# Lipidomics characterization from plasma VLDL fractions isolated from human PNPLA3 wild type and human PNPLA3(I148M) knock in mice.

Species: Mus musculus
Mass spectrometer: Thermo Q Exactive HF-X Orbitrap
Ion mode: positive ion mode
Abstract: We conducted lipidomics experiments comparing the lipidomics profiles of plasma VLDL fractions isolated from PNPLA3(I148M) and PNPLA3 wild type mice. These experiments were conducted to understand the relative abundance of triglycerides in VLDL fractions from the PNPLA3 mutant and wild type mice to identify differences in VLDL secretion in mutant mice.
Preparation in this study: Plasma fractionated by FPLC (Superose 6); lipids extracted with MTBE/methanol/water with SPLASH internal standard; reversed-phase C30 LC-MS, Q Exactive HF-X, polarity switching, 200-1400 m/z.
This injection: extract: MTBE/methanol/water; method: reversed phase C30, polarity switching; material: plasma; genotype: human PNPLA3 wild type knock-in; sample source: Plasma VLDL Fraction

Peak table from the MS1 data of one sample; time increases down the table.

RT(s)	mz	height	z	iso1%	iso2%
1522	335.1821	3.0e5	-	-	-
1522	399.2103	2.9e5	-	-	-
1522	349.1980	2.9e5	-	-	-
1522	236.1506	2.8e5	-	-	-
1522	218.1264	2.7e5	-	-	-
1522	266.1236	2.6e5	-	-	-
1522	280.1390	2.6e5	-	-	-
1522	263.1492	2.6e5	-	-	-
1522	294.1922	2.5e5	-	-	-
1522	275.1865	2.4e5	-	-	-
1522	365.1550	2.4e5	-	-	-
1522	283.1512	2.4e5	-	-	-
1522	363.2501	2.4e5	-	-	-
1522	324.1777	2.3e5	-	-	-
1522	387.3230	2.3e5	-	-	-
1522	247.1917	2.2e5	-	-	-
1522	232.1546	2.2e5	-	-	-
1522	335.1443	2.1e5	-	-	-
1522	366.1881	2.1e5	-	-	-
1522	285.1556	2.0e5	-	-	-
1522	363.1764	2.0e5	-	-	-
1522	321.2645	1.8e5	-	-	-
1522	232.1401	1.7e5	-	-	-
1523	215.1139	1.1e6	-	-	-
1523	367.1703	9.8e5	-	-	-
1523	268.1402	9.2e5	-	-	-
1523	313.1979	8.4e5	-	-	-
1523	297.1667	8.1e5	-	-	-
1523	265.2023	7.7e5	-	-	-
1523	205.1700	7.5e5	-	-	-
1523	351.1769	7.4e5	-	-	-
1523	269.1606	7.2e5	-	-	-
1523	283.1874	7.0e5	-	-	-
1523	363.2251	7.0e5	-	-	-
1523	265.1771	6.8e5	-	-	-
1523	307.1876	6.6e5	-	-	-
1523	455.2355	6.1e5	-	-	-
1523	288.9218	5.8e5	-	-	-
1523	427.2414	5.6e5	-	-	-
1523	257.1607	5.3e5	-	-	-
1523	303.1564	5.1e5	-	-	-
1523	429.2208	5.1e5	-	-	-
1523	272.9442	5.0e5	-	-	-
1523	367.2451	4.8e5	-	-	-
1523	321.1660	4.7e5	-	-	-
1523	443.2364	4.5e5	-	-	-
1523	425.2256	4.5e5	-	-	-
1523	291.1926	4.2e5	-	-	-
1523	382.1828	4.1e5	-	-	-
1523	354.1879	4.0e5	-	-	-
1523	248.1505	3.9e5	-	-	-
1523	266.1975	3.7e5	-	-	-
1523	439.2043	3.7e5	-	-	-
1523	219.1240	3.7e5	-	-	-
1523	396.1989	3.6e5	-	-	-
1523	210.1350	3.6e5	-	-	-
1523	220.9346	3.6e5	-	-	-
1523	233.1397	3.5e5	-	-	-
1523	356.2036	3.4e5	-	-	-
1523	266.1610	3.3e5	-	-	-
1523	232.1202	3.2e5	-	-	-
1523	308.1825	3.2e5	-	-	-
1523	329.1566	3.1e5	-	-	-
1523	423.2095	3.1e5	-	-	-
1523	305.1970	3.1e5	-	-	-
1523	250.1295	3.1e5	-	-	-
1523	338.1931	3.0e5	-	-	-
1523	249.2074	3.0e5	-	-	-
1523	350.1932	2.9e5	-	-	-
1523	393.2358	2.9e5	-	-	-
1523	347.2187	2.8e5	-	-	-
1523	384.1988	2.8e5	-	-	-
1523	319.1876	2.8e5	-	-	-
1523	392.9938	2.8e5	-	-	-
1523	220.1192	2.7e5	-	-	-
1523	224.7838	2.6e5	-	-	-
1523	377.2043	2.6e5	-	-	-
1523	348.1776	2.6e5	-	-	-
1523	340.1722	2.6e5	-	-	-
1523	349.2094	2.6e5	-	-	-
1523	377.2293	2.6e5	-	-	-
1523	320.1827	2.6e5	-	-	-
1523	407.2148	2.4e5	-	-	-
1523	459.2307	2.4e5	-	-	-
1523	303.1928	2.4e5	-	-	-
1523	289.2384	2.3e5	-	-	-
1523	296.1711	2.2e5	-	-	-
1523	245.1607	2.2e5	-	-	-
1523	317.1934	2.2e5	-	-	-
1523	204.1241	2.0e5	-	-	-
1523	381.1993	1.8e5	-	-	-
1523	427.2051	1.8e5	-	-	-
1523	343.2092	1.8e5	-	-	-
1524	337.1979	9.8e5	1	18	-
1524	293.1719	9.5e5	-	-	-
1524	345.2759	9.4e5	-	-	-
1524	321.2031	9.0e5	-	-	-
1524	353.2293	7.9e5	-	-	-
1524	379.2201	6.2e5	-	-	-
1524	335.2187	6.1e5	-	-	-
